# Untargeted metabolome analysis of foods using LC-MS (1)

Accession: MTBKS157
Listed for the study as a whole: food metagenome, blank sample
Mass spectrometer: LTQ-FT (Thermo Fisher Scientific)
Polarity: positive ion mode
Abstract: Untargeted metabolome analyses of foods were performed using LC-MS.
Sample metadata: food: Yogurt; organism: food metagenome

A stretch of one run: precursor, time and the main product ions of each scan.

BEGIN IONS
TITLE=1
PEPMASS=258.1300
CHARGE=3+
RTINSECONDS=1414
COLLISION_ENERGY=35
220.7950 490
236.3344 703
237.8649 82
242.8441 117
246.0502 239
302.6288 65
303.2349 66
321.2523 78
324.7273 999
325.3371 172
END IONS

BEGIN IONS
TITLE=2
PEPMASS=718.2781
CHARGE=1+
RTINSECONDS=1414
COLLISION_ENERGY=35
248.1017 24
429.4382 25
443.1700 38
473.4485 120
492.3317 92
602.4227 38
603.3536 60
619.8558 27
620.5009 999
700.5095 87
END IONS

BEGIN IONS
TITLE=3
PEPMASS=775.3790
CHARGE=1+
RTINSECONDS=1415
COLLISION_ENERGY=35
523.2718 174
531.3757 110
541.2988 766
542.3356 694
559.2864 999
560.3007 599
561.3286 156
562.3366 101
757.4244 102
758.4230 92
END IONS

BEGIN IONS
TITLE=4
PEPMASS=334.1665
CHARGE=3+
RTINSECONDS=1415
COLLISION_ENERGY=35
312.2290 121
318.4683 129
319.2146 452
322.7148 360
383.5867 125
391.9670 999
427.9652 397
436.7456 148
457.4997 478
492.4984 380
END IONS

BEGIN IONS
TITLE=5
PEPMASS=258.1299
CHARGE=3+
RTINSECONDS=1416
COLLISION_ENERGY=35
220.7977 347
236.1102 477
236.7600 242
242.5602 127
246.0429 182
302.8657 57
321.3202 71
324.8195 999
333.8116 73
353.6718 52
END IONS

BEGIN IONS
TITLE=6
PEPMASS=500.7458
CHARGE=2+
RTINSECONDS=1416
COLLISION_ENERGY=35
355.2653 264
392.1329 999
392.8034 529
401.1561 296
410.2091 663
491.8485 471
525.4142 409
654.2892 524
782.6497 378
854.6379 360
END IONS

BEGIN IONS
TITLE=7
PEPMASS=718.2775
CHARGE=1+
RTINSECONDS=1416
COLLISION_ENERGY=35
275.7283 41
328.3663 58
429.3658 39
492.4457 60
544.5345 39
571.8284 34
590.3096 78
602.4143 128
620.4703 999
700.2828 59
END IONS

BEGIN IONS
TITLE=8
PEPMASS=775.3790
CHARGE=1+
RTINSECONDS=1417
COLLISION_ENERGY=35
345.2454 103
523.1506 191
531.3306 350
541.4178 960
542.3828 829
559.2607 970
560.2599 999
561.2146 108
562.3695 204
758.5353 126
END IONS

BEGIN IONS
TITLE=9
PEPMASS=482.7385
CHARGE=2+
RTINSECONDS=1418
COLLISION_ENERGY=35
392.7483 105
401.4507 999
403.0351 196
408.5293 170
416.8352 216
474.4415 861
704.5301 497
801.4354 150
832.4741 396
833.3705 310
END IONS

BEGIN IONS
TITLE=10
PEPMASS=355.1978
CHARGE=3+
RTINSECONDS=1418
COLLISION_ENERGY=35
166.0346 98
313.7556 123
334.0888 573
340.2754 93
409.3564 767
410.0285 251
451.0829 151
474.0233 128
483.0584 999
483.9279 95
END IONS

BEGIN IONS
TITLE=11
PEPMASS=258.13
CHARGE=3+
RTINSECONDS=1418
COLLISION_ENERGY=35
220.8064 557
236.1691 608
236.7812 312
242.1572 62
242.9529 135
246.0840 279
321.1709 102
324.7539 999
325.4119 97
333.6855 64
END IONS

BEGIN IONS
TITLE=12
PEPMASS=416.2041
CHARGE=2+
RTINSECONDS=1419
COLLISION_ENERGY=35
199.9882 183
247.1726 292
341.7170 120
398.8741 181
407.5803 567
504.3047 119
585.3929 575
586.4136 94
632.2796 999
633.4565 144
END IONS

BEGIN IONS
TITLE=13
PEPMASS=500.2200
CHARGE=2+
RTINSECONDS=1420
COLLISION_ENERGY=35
377.2831 381
383.2506 84
392.1749 999
392.9196 82
401.3452 96
410.2780 421
427.8635 83
482.0668 239
675.5309 91
782.5836 78
END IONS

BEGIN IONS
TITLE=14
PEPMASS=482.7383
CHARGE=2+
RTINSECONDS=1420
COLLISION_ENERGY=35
392.8350 149
401.2983 971
401.9272 272
402.7794 135
416.9335 271
474.4202 999
575.5775 148
704.4000 337
832.4968 572
833.4234 165
END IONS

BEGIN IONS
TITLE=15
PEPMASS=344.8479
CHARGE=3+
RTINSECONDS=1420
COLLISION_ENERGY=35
265.0725 280
298.8638 257
307.7881 308
312.7499 379
321.6855 286
332.9773 306
338.9256 642
391.2378 999
504.3694 341
529.3444 363
END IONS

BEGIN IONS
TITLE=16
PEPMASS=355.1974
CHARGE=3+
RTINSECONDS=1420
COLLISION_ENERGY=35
166.0287 85
313.7562 117
331.4641 79
334.0641 364
409.4374 856
410.4176 73
451.0963 144
483.0209 999
484.0283 86
497.1212 218
END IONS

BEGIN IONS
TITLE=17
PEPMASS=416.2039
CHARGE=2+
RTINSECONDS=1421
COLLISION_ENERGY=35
183.1216 171
200.0181 237
247.0281 332
398.8646 309
407.7398 795
544.9261 153
585.4437 703
586.3647 234
632.3682 999
633.4286 140
END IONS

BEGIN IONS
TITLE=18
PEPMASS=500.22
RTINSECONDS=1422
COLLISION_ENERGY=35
288.8985 20
377.2544 218
383.2404 44
392.2471 999
401.2487 78
410.1662 459
473.0215 27
482.0987 265
491.3388 45
END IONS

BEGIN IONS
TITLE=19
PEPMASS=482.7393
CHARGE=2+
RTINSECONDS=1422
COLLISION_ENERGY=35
401.5051 999
402.9114 114
408.1833 124
416.8361 121
473.9807 131
474.5887 448
704.4732 200
705.5977 114
832.5591 385
833.6273 173
END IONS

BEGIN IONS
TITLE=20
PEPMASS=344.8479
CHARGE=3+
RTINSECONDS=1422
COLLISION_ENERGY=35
252.8280 260
265.0974 381
307.7807 283
312.7744 428
321.8036 291
333.0740 400
338.9805 803
391.3205 999
504.3878 270
529.2932 325
END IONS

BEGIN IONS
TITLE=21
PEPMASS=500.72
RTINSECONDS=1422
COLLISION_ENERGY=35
377.4175 264
383.3626 58
392.3558 999
401.3370 127
410.2797 344
482.1673 269
482.8516 43
491.1523 155
END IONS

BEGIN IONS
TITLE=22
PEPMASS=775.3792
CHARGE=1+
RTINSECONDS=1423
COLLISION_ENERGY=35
345.1636 37
490.4130 52
513.3030 43
523.2720 167
531.3182 62
541.3116 917
559.3670 999
561.3853 177
656.3963 39
757.3931 99
END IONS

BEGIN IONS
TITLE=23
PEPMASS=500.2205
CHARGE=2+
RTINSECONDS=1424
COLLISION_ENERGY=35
377.2252 269
378.0067 28
383.3624 43
392.2263 999
401.1971 84
410.1719 372
482.1601 194
491.0301 37
675.4327 119
819.5967 48
END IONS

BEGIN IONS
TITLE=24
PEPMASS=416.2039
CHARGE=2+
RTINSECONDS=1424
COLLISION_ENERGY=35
200.0428 258
247.0847 266
341.8039 146
398.5681 143
407.6504 429
545.0920 270
585.3761 526
586.4996 118
632.3533 999
633.3606 206
END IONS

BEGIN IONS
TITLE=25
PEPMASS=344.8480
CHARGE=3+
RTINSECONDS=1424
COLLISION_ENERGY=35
252.5889 233
265.1650 309
298.9072 220
312.7402 329
321.8416 372
333.0943 400
338.9554 715
391.2536 999
504.3775 255
529.3132 282
END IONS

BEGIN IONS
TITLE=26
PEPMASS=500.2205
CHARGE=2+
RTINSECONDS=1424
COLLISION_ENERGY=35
377.3309 336
383.2740 90
392.3298 999
401.2020 77
410.2820 624
419.3268 69
473.5659 37
482.1411 217
491.2112 155
675.5373 92
END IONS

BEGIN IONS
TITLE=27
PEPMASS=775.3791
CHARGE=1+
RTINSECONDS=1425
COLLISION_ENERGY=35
412.3668 31
490.1449 44
513.3038 46
514.3445 35
523.3959 180
531.3683 86
541.3134 866
559.2975 999
561.2886 138
757.3167 97
END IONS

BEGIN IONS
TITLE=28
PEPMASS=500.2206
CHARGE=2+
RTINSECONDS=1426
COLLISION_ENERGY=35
377.3633 298
383.2981 29
392.3352 999
401.2121 89
410.3303 441
419.2928 28
482.2363 324
491.1496 109
675.4858 142
676.5638 25
END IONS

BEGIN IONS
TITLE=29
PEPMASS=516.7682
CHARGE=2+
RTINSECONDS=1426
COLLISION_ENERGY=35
216.0604 62
327.2821 131
345.2378 224
391.2577 54
508.0325 94
688.5231 999
689.5507 264
799.5447 74
817.5109 369
818.4800 117
END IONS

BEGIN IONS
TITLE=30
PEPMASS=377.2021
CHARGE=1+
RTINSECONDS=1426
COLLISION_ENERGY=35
143.1285 43
171.0125 31
189.1538 524
242.1192 526
260.0717 679
315.2395 43
330.9882 85
359.2568 999
368.4044 39
END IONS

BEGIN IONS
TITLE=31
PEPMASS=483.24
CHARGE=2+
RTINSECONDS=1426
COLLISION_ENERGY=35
401.4770 999
403.0470 108
408.2381 90
416.7856 176
474.4876 993
704.4351 409
733.5428 98
801.5347 143
832.4891 400
833.5749 185
END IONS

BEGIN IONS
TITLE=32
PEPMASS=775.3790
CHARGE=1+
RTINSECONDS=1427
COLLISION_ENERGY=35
428.2291 49
490.3394 66
523.2703 153
531.2736 94
540.7271 51
541.3707 923
558.7814 61
559.3957 999
561.2156 189
757.4650 83
END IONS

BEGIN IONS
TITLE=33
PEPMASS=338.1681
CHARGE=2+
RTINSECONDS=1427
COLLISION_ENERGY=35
130.0054 24
147.9888 155
259.0121 21
277.1007 21
320.1018 43
329.2032 207
399.3925 72
528.3389 999
END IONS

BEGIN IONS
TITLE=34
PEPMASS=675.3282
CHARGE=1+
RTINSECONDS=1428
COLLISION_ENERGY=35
241.1499 63
382.2578 44
500.4794 68
511.3123 151
528.3111 537
529.3594 100
546.4943 335
657.5427 196
658.4329 999
659.4471 53
END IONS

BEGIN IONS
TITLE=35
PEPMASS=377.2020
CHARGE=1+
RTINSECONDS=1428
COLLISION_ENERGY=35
171.0463 52
189.0661 533
242.0957 587
260.0689 493
315.0262 22
331.1709 94
341.1130 22
359.1619 999
368.3167 27
END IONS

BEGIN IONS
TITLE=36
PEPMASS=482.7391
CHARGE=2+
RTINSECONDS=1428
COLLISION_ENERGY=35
401.4761 999
402.6614 185
417.0554 279
465.5896 109
474.4532 975
704.4711 375
705.6097 86
801.5689 94
832.5073 418
833.5580 182
END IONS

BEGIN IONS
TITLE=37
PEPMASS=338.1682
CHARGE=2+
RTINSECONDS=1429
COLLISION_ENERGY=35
130.0254 27
147.9696 182
277.1342 26
320.2142 53
329.1748 231
399.3965 85
528.3469 999
END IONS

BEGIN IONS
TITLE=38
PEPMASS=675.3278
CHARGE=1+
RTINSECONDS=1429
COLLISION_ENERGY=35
269.1190 75
399.3327 63
500.4542 85
511.4522 125
528.3483 483
529.4741 101
546.4771 379
640.3940 53
657.4276 135
658.4424 999
END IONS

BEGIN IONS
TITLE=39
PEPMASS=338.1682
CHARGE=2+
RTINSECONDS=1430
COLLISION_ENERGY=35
130.0159 22
148.0332 197
277.1122 27
320.1556 61
329.2719 268
399.3368 81
528.3514 999
529.3812 205
END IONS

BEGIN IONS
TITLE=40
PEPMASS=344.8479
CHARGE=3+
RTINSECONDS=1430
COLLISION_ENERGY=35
252.6927 180
265.2615 268
307.8479 240
312.8096 307
321.7941 262
333.1364 290
339.0477 999
391.2730 719
504.3725 222
529.3141 241
END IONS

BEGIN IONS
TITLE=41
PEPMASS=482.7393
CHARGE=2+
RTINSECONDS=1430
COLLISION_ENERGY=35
401.4576 999
402.6968 216
416.9333 260
465.9296 149
474.3156 792
475.0625 284
704.4633 524
705.6035 131
832.4622 436
833.5249 249
END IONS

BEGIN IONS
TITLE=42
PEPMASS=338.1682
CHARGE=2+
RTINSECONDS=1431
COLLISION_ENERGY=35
148.0463 157
259.1389 20
320.1797 50
329.2064 208
399.2907 68
528.4623 999
END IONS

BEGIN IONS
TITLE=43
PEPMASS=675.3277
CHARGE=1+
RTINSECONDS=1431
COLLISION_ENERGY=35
269.0746 59
399.3078 107
500.4273 74
511.3434 162
528.3399 535
529.5121 132
546.4964 476
657.6069 283
658.4445 999
659.4943 39
END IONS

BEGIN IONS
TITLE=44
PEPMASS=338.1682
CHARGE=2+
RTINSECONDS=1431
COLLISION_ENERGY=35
130.0130 32
147.9640 192
258.9890 20
277.1547 27
320.3029 52
329.3565 299
399.3237 78
400.3490 21
528.3811 999
529.3866 355
END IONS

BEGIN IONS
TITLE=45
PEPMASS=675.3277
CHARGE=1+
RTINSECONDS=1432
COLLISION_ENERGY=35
500.4292 84
511.3661 153
528.4242 633
529.3736 347
546.4592 339
547.4568 190
640.4731 71
657.4647 135
658.4388 999
659.4337 586
END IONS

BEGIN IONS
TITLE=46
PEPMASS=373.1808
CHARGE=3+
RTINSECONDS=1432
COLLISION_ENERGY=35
240.0825 202
325.6965 299
326.3710 55
361.6772 118
422.0814 21
430.8593 999
431.4634 198
450.0315 114
450.8633 32
494.4745 29
END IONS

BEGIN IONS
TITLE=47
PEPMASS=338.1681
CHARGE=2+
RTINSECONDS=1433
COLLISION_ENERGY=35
129.9521 37
148.0287 188
277.2670 33
320.3355 50
329.3505 279
399.3249 86
528.3568 999
529.4430 286
END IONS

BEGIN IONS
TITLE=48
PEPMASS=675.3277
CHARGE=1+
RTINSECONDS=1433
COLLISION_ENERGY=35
399.3694 77
500.4973 70
511.3799 145
528.3394 496
529.4133 206
546.3887 285
547.4179 110
657.6050 189
658.4893 999
659.4154 368
END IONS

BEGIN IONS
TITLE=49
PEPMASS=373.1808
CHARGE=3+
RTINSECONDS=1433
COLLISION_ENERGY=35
240.1127 185
325.7933 367
361.7972 100
422.2257 22
430.9492 999
450.2979 145
END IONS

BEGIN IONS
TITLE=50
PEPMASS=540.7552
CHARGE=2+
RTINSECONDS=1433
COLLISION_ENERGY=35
167.8913 30
204.0586 150
531.8187 95
626.0858 30
674.3598 124
859.5022 706
877.4775 999
END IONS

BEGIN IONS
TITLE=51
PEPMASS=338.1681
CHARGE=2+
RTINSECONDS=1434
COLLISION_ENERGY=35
129.9998 25
147.9626 179
149.0147 43
320.7603 75
329.7676 301
399.3266 39
400.3655 62
528.4735 304
529.4189 999
530.4161 105
END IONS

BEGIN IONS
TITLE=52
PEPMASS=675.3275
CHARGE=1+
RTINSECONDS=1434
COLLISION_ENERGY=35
399.2809 87
511.2980 152
512.3824 88
528.3845 558
529.3521 309
546.3741 320
547.4454 183
657.6472 253
658.4729 999
659.4354 522
END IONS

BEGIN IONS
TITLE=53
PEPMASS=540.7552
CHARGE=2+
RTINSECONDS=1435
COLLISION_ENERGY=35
204.0571 182
222.0080 24
531.7478 236
532.9933 23
674.4405 204
859.4501 714
877.4688 999
END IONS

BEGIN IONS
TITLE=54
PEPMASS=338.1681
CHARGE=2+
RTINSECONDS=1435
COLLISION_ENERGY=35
130.0154 27
147.9545 171
149.0309 49
320.7196 76
329.7664 291
399.3449 29
400.4338 57
528.4924 296
529.3963 999
530.3818 149
END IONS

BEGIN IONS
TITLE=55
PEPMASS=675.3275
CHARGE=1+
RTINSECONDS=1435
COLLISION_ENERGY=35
512.4520 116
528.4514 128
529.4537 473
530.4474 185
546.5692 79
547.4664 269
548.4495 102
658.4271 195
659.4319 999
660.3552 378
END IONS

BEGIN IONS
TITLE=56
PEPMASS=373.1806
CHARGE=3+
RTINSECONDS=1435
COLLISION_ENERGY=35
240.0984 202
241.0974 28
325.7734 396
361.6501 126
382.4101 31
430.7830 999
431.4359 221
450.1132 123
END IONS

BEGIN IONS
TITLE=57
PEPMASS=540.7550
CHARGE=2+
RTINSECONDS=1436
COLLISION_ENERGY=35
204.0123 163
523.3000 28
531.7921 130
674.5598 119
859.4404 632
877.5422 999
END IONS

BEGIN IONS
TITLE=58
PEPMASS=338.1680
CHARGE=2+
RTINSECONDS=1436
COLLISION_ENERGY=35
147.9539 190
148.9713 45
320.7491 49
329.6593 259
330.3528 42
399.2946 41
400.3259 55
528.4009 262
529.3891 999
530.3497 152
END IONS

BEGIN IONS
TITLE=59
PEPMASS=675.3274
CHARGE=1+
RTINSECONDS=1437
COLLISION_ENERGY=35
512.3845 131
528.5134 141
529.4289 527
530.3491 172
546.5121 116
547.4207 322
548.4960 98
658.6038 247
659.4843 999
660.4675 306
END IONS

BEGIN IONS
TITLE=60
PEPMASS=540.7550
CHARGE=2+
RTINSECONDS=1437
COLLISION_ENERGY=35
204.0843 173
222.1053 33
487.3795 30
531.7936 219
532.6628 65
674.5350 50
859.4019 556
860.4243 133
877.4349 999
878.6201 300
END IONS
